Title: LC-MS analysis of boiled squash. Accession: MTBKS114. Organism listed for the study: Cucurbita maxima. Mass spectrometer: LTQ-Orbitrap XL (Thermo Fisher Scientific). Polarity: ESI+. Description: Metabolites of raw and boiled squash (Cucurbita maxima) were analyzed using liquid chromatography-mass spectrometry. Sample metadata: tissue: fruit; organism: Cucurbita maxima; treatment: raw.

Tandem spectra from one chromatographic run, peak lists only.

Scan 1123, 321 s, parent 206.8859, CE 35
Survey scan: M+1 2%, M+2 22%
122.8945[100]

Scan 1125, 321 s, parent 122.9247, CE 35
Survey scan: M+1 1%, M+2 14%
96.8695[29]
104.1400[100]

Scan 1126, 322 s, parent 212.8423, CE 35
70.0264[15]
71.8849[100]
88.0128[9]
121.0245[11]
126.9681[17]
129.1472[53]
156.1740[16]
170.2074[8]
179.0148[5]
195.1207[18]
195.9885[24]

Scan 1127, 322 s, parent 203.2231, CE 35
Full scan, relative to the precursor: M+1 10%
98.1003[11]
112.0997[65]
115.1446[53]
116.1006[4]
129.0947[30]
132.1009[100]
133.1733[9]
186.2073[77]
187.1982[9]

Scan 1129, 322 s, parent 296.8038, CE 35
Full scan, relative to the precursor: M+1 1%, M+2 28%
212.8383[100]

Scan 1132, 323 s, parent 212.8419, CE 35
126.0479[9]
127.0836[7]
137.1543[3]
138.1248[5]
142.0469[100]
143.1208[15]
151.0934[8]
171.0690[8]
195.1073[38]
196.0728[9]

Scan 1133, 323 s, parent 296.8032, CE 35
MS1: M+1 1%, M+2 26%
212.8915[100]

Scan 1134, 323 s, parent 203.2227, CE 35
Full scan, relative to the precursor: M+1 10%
72.0235[14]
98.0472[11]
112.0755[62]
115.0871[46]
129.1401[29]
132.1767[100]
186.2225[71]

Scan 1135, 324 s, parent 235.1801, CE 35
86.0773[100]

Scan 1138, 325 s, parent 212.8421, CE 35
82.8828[5]
124.9290[16]
126.9411[18]
140.9736[5]
142.1399[100]

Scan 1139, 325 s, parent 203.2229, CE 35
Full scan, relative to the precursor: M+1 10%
72.0473[14]
98.0667[10]
112.0718[64]
115.1359[47]
129.1017[31]
132.1530[100]
133.1784[5]
186.1496[72]

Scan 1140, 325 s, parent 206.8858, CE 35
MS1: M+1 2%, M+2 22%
122.9381[100]
